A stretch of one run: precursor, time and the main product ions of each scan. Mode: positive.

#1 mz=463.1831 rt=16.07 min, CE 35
(331.8730,0.05); (367.7414,1.00); (373.1775,0.06); (390.1919,0.05); (398.0580,0.15); (445.1298,0.12); (446.1855,0.09); (454.0587,0.12); (455.0223,0.06)

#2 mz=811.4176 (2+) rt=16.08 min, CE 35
(666.3661,0.15); (680.2254,0.51); (681.0635,0.19); (722.8405,0.11); (723.4565,0.05); (727.7050,0.04); (736.7831,1.00); (737.4316,0.32); (788.4730,0.19); (793.3098,0.04); (793.9838,0.07); (1065.3833,0.06); (1066.5071,0.07); (1164.5363,0.07); (1165.5094,0.17); (1166.6053,0.04); (1222.5168,0.10)

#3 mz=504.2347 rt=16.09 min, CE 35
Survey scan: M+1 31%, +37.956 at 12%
(165.1533,0.07); (222.1011,1.00); (460.3575,0.04); (486.1492,0.04); (487.2724,0.44)

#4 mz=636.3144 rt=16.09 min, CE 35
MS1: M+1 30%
(222.1553,0.07); (474.2917,1.00)

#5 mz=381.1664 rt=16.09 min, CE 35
(163.0428,0.05); (249.1333,0.18); (250.1436,0.47); (251.2778,0.75); (288.1432,0.04); (293.1011,0.91); (305.3308,0.06); (312.0348,0.32); (312.9759,0.84); (363.1673,0.46); (364.1873,1.00)

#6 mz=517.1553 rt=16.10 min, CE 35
(163.0384,1.00); (235.1615,0.04); (324.8475,0.52); (354.9366,0.12); (484.1512,0.07); (485.3410,0.04); (498.2436,0.12); (499.2159,0.14); (508.0079,0.05)

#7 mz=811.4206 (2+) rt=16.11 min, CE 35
(666.5243,0.11); (679.8270,0.06); (680.4853,0.41); (722.8427,0.11); (723.5416,0.04); (728.0527,0.05); (736.9254,1.00); (737.8671,0.04); (788.5075,0.18); (793.7199,0.09); (1066.4711,0.06); (1164.5536,0.06); (1165.5369,0.15); (1166.5063,0.04); (1222.5857,0.07)

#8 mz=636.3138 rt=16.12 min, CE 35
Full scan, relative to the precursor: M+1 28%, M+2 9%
(222.1833,0.07); (474.2598,1.00)

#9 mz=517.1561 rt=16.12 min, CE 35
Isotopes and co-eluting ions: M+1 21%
(163.1228,1.00); (235.2421,0.06); (324.8530,0.59); (354.9714,0.13); (498.2850,0.05); (499.3067,0.07); (500.3171,0.04)

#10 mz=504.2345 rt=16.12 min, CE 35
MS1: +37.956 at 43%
(165.1696,0.07); (222.1240,1.00); (460.2664,0.04); (486.1700,0.06); (487.2165,0.39)

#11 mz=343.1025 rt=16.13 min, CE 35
(163.0513,0.59); (181.0575,1.00)

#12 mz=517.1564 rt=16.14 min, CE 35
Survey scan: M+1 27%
(163.0748,1.00); (324.1767,0.05); (324.8604,0.47); (354.9175,0.10); (499.1577,0.05)

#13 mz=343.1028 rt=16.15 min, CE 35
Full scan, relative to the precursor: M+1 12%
(163.1335,0.61); (181.0292,1.00)

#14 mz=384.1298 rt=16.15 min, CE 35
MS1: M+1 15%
(216.2284,0.21); (223.1044,0.11); (231.1384,0.14); (243.2733,0.14); (251.0132,0.19); (252.1848,0.53); (253.2440,0.34); (254.1876,0.16); (279.8089,0.13); (287.2960,0.11); (294.1180,0.12); (295.0438,0.20); (296.1006,0.36); (314.9896,0.12); (316.1265,0.56); (317.9166,0.22); (339.1722,0.22); (347.2338,0.78); (352.0663,0.20); (355.8307,0.16); (360.8820,0.22); (362.9974,0.15); (366.3308,1.00); (367.1226,0.71); (368.0525,0.39); (373.2151,0.13); (376.2177,0.34); (378.2976,0.13)

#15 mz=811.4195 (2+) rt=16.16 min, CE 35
(666.2025,0.14); (666.9099,0.05); (680.1698,0.49); (680.9620,0.22); (722.7597,0.14); (723.4931,0.07); (728.1428,0.05); (736.7725,1.00); (737.4568,0.31); (788.3593,0.21); (789.0373,0.09); (793.6664,0.12); (1065.4429,0.05); (1066.4771,0.09); (1164.4824,0.08); (1165.5354,0.20); (1166.5493,0.05); (1222.4475,0.09); (1223.5164,0.04)

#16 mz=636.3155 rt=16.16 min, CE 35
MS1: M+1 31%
(222.2363,0.07); (474.2743,1.00)

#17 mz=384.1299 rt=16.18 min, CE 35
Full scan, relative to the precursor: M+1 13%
(216.1985,0.11); (243.2555,0.06); (249.8676,0.06); (251.2137,0.29); (252.1349,0.17); (253.1516,0.27); (254.2985,0.24); (284.8977,0.06); (294.0660,0.15); (295.8888,0.15); (303.0733,0.09); (308.0941,0.07); (315.0411,0.29); (316.0025,0.59); (333.2432,0.06); (336.9242,0.16); (339.3619,0.44); (340.3227,0.10); (347.1751,0.16); (348.1403,0.09); (350.3000,0.13); (366.1805,1.00); (367.1342,0.56); (367.7427,0.09); (373.0455,0.21); (375.0824,0.55); (375.9184,0.59); (378.0635,0.07)

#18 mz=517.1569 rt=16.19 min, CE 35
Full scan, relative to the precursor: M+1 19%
(163.0286,1.00); (324.1783,0.05); (324.8871,0.52); (355.0948,0.10); (499.2773,0.07)

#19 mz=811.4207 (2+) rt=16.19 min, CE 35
(666.1940,0.13); (680.2397,0.57); (680.9680,0.15); (723.0291,0.14); (728.1516,0.06); (736.8121,1.00); (737.4710,0.39); (788.5233,0.26); (793.6074,0.10); (801.9739,0.05); (995.5095,0.05); (1065.4738,0.05); (1066.5547,0.08); (1164.5005,0.09); (1165.5262,0.21); (1166.5684,0.06); (1222.4917,0.07)

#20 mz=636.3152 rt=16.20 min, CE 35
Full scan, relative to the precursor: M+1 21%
(222.0913,0.07); (474.2724,1.00)

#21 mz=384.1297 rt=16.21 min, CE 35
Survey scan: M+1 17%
(135.8846,0.05); (192.1098,0.06); (201.2377,0.06); (241.8762,0.07); (250.1688,0.06); (252.2870,0.20); (253.2201,0.15); (291.6872,0.12); (294.8636,0.13); (295.9477,0.30); (303.1996,0.07); (307.1836,0.08); (309.2790,0.07); (311.0719,0.10); (314.3076,0.08); (315.2034,0.22); (316.0732,0.59); (320.0402,0.13); (320.9938,0.08); (335.0529,0.08); (338.8455,0.19); (339.7607,0.07); (347.1962,0.10); (348.3269,0.13); (366.1798,1.00); (367.2942,0.64); (375.0399,0.37); (375.8947,0.40)

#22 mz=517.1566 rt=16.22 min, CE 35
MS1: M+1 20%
(163.1234,1.00); (324.2572,0.08); (325.0096,0.48); (354.9063,0.16); (485.1727,0.06); (498.4570,0.07); (499.3998,0.06)

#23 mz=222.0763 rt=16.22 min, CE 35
(137.0471,0.06); (152.0767,1.00); (181.0859,0.05); (204.2251,0.14); (205.2143,0.14)

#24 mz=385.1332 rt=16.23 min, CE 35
(193.1400,0.24); (197.0580,0.11); (205.1164,0.16); (209.1966,0.07); (228.9797,0.08); (279.9137,0.12); (284.2377,0.12); (286.1792,0.11); (294.9477,0.07); (297.2697,0.08); (298.3698,0.08); (304.2721,0.16); (320.0641,0.08); (325.0875,0.09); (328.3943,1.00); (337.2771,0.08); (339.3177,0.26); (347.2393,0.42); (348.2021,0.26); (349.1683,0.07); (353.2354,0.11); (357.3276,0.10); (358.3471,0.10); (361.0780,0.09); (367.1965,0.63); (370.0841,0.09); (376.0357,0.17); (377.1205,0.22)

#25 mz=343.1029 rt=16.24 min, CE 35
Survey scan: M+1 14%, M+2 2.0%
(163.0476,0.58); (181.0544,1.00)

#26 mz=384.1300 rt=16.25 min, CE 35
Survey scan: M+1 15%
(135.9895,0.08); (171.1302,0.07); (177.1311,0.07); (203.1390,0.11); (204.1556,0.06); (219.2786,0.07); (252.0817,0.38); (253.2365,0.44); (254.1843,0.11); (262.9938,0.16); (294.2388,0.09); (296.2097,0.11); (297.7282,0.07); (313.9768,0.10); (315.0217,0.27); (316.0869,0.59); (318.1732,0.11); (333.3013,0.08); (340.1034,0.11); (348.1155,0.17); (348.8340,0.12); (356.2197,0.13); (361.3882,0.08); (366.1010,1.00); (367.0795,0.31); (367.7402,0.12); (374.9331,0.48); (375.8513,0.46)

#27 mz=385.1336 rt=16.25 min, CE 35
(193.2035,0.30); (209.1582,0.24); (211.2387,0.12); (227.1615,0.08); (235.7385,0.13); (239.0992,0.09); (297.0009,0.35); (298.2797,0.10); (299.1763,0.21); (303.8277,0.13); (309.9286,0.11); (317.0760,0.07); (321.3098,0.26); (328.2964,1.00); (334.3391,0.07); (337.3477,0.09); (338.9270,0.68); (347.4068,0.39); (348.3589,0.42); (352.9971,0.29); (353.9120,0.10); (362.9240,0.08); (367.0041,0.89); (367.9602,0.25); (368.7255,0.11); (369.3817,0.11); (375.9900,0.56); (376.7666,0.43)

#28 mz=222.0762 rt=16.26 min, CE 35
(137.1730,0.10); (152.1038,1.00); (176.1240,0.04); (180.1859,0.04); (194.2193,0.04); (204.1144,0.24); (205.1603,0.45)

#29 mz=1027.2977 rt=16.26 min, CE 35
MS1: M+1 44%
(718.0175,0.46); (856.2452,0.25); (865.3828,0.71); (995.4421,0.19); (1009.2910,1.00)

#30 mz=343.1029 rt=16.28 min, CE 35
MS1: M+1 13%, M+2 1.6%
(163.0325,0.61); (181.0561,1.00); (325.0490,0.04); (334.6648,0.05)

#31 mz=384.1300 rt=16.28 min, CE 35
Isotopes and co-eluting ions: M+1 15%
(222.0166,0.16); (236.0504,0.08); (251.1576,0.08); (252.1240,0.18); (253.1343,0.13); (254.0834,0.15); (277.2955,0.05); (279.8700,0.06); (285.8518,0.05); (291.3184,0.06); (295.1453,0.18); (296.0622,0.38); (314.9130,0.22); (316.0544,0.49); (324.3615,0.07); (331.1702,0.10); (334.9261,0.10); (338.3173,0.09); (346.2747,0.07); (347.9007,0.28); (355.7601,0.05); (361.2459,0.15); (366.1674,1.00); (367.1412,0.36); (370.3084,0.12); (373.3424,0.06); (374.7085,0.41); (375.3341,0.25)

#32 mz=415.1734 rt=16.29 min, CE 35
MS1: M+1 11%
(155.1424,0.08); (253.0191,1.00)

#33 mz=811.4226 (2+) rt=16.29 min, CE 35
(666.4047,0.10); (667.0722,0.05); (680.2458,0.49); (681.0186,0.16); (722.7903,0.18); (723.4724,0.05); (728.0676,0.07); (736.7588,1.00); (737.5624,0.33); (788.5685,0.27); (793.5734,0.11); (1066.4458,0.08); (1164.5006,0.07); (1165.4716,0.19); (1166.4993,0.06); (1221.6652,0.04); (1222.5830,0.09)

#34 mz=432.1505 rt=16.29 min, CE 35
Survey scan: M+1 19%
(216.0571,0.07); (234.1429,0.35); (252.0952,0.62); (270.1927,1.00); (344.8547,0.05); (351.3739,0.08); (360.4251,0.10); (395.9552,0.07); (399.1137,0.13); (400.8599,0.04); (414.2397,0.06); (415.7891,0.10); (422.8178,0.05)

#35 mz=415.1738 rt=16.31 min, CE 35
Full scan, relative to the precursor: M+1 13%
(155.1365,0.10); (253.0729,1.00)

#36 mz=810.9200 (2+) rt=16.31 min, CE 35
(666.0587,0.11); (679.8304,0.31); (680.4337,0.24); (722.6498,0.14); (736.5513,1.00); (737.3815,0.12); (788.0881,0.17); (793.6398,0.06); (801.6180,0.05); (994.3597,0.04); (1065.4062,0.09); (1164.5203,0.18); (1165.5264,0.11); (1221.4717,0.07)

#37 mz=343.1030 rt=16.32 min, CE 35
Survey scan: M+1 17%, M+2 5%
(163.1990,0.29); (181.1001,0.51); (238.7712,0.05); (278.9575,0.08); (282.3484,0.05); (305.9875,0.04); (311.1268,0.05); (319.7945,0.05); (325.0466,0.31); (327.1468,0.04); (330.8892,0.04); (334.1193,1.00)

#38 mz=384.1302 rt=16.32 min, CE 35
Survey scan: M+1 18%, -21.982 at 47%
(201.0634,0.11); (204.1360,0.08); (210.1293,0.09); (221.0506,0.17); (222.1261,0.26); (252.2231,0.15); (253.2523,0.21); (254.2227,0.12); (287.9641,0.08); (294.1743,0.07); (295.1171,0.10); (296.0562,0.19); (303.2502,0.07); (314.7869,0.17); (315.9498,0.44); (318.2439,0.07); (320.3948,0.08); (325.1673,0.06); (325.9951,0.09); (337.9001,0.09); (353.8968,0.16); (356.2965,0.11); (361.3726,0.11); (366.1659,1.00); (367.2277,0.42); (368.2102,0.09); (375.0791,0.64); (375.6946,0.14)

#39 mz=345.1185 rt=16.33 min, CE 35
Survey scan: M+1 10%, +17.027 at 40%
(275.1451,0.04); (285.2181,0.05); (310.1295,0.10); (322.7845,0.06); (327.3271,0.17); (328.2143,0.05); (330.0738,0.15); (335.9799,1.00); (336.9470,0.08)

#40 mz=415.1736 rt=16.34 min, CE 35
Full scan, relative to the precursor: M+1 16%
(155.2026,0.08); (253.0128,1.00)

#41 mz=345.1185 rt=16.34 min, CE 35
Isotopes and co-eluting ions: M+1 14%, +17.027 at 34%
(249.1855,0.05); (308.7365,0.10); (327.1753,0.16); (330.0826,0.05); (336.0854,1.00)

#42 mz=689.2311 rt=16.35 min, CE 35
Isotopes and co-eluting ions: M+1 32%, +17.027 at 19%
(380.2916,0.07); (397.0993,0.05); (426.4609,0.05); (509.5651,0.05); (513.2056,0.05); (527.1830,0.13); (535.5206,0.05); (544.4061,0.08); (561.1959,0.05); (578.2620,0.07); (590.4973,0.08); (599.5561,0.08); (601.0085,0.05); (604.2789,0.17); (607.7513,0.07); (615.2218,0.13); (618.0907,0.44); (625.1130,0.18); (628.6800,0.08); (632.2172,0.06); (633.3398,0.10); (645.3248,0.08); (653.3813,0.07); (654.3525,0.05); (660.8975,0.08); (661.5543,0.10); (671.2413,0.99); (672.3135,1.00)

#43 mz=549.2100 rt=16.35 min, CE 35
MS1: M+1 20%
(188.0835,0.50); (205.0783,1.00)

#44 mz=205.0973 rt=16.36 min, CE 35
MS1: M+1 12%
(188.0488,1.00)

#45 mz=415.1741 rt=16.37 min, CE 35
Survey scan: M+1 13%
(155.1366,0.08); (253.0710,1.00)

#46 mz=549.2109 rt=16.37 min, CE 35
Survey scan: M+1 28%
(188.0941,0.46); (205.0613,1.00)

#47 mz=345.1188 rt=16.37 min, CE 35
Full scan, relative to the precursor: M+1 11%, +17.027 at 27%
(165.0234,0.09); (182.8957,0.15); (226.0121,0.04); (231.1095,0.05); (244.1759,0.05); (248.9852,0.23); (275.1651,0.08); (284.8469,0.12); (291.0290,0.19); (295.1277,0.06); (308.9453,0.05); (317.2385,0.05); (318.2300,0.06); (327.0521,0.36); (327.8382,0.13); (336.0644,1.00)

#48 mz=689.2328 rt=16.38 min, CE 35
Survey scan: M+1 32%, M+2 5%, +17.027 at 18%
(380.2090,0.08); (501.3310,0.05); (503.0061,0.06); (513.3557,0.04); (527.3589,0.13); (544.2444,0.07); (560.3384,0.08); (561.3184,0.07); (573.2256,0.09); (578.2462,0.11); (590.1797,0.07); (596.2740,0.04); (597.2188,0.09); (601.3826,0.08); (603.3900,0.06); (604.2380,0.06); (614.4792,0.05); (615.2303,0.12); (617.2325,0.07); (618.1809,0.20); (620.1924,0.06); (627.2331,0.05); (631.1856,0.05); (653.3160,0.12); (661.2672,0.14); (670.2102,0.38); (671.2847,1.00); (672.3614,0.80)

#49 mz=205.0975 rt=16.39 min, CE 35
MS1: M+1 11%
(188.0525,1.00)

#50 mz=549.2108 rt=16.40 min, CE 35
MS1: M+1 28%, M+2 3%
(188.0876,0.45); (205.1021,1.00)

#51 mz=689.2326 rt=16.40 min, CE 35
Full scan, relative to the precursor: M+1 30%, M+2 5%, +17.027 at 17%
(380.2006,0.06); (519.0922,0.07); (527.3183,0.16); (560.2534,0.07); (561.1779,0.10); (578.3378,0.08); (589.1606,0.11); (590.3574,0.10); (600.3611,0.07); (601.2482,0.08); (603.1994,0.19); (604.3188,0.12); (614.1329,0.06); (615.3995,0.10); (617.5189,0.12); (618.2759,0.18); (627.1636,0.08); (631.1850,0.06); (632.3195,0.07); (633.3420,0.06); (643.2955,0.07); (653.1968,0.11); (655.7974,0.05); (660.4952,0.07); (661.2510,0.15); (670.4739,0.60); (671.3532,1.00); (672.3766,0.90)

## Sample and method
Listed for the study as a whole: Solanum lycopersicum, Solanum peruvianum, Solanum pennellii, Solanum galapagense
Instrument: LTQ-FT (Thermo Fisher Scientific)
Sample: tissue: fruit; cultivar: LA1777; organism: Solanum habrochaites
Data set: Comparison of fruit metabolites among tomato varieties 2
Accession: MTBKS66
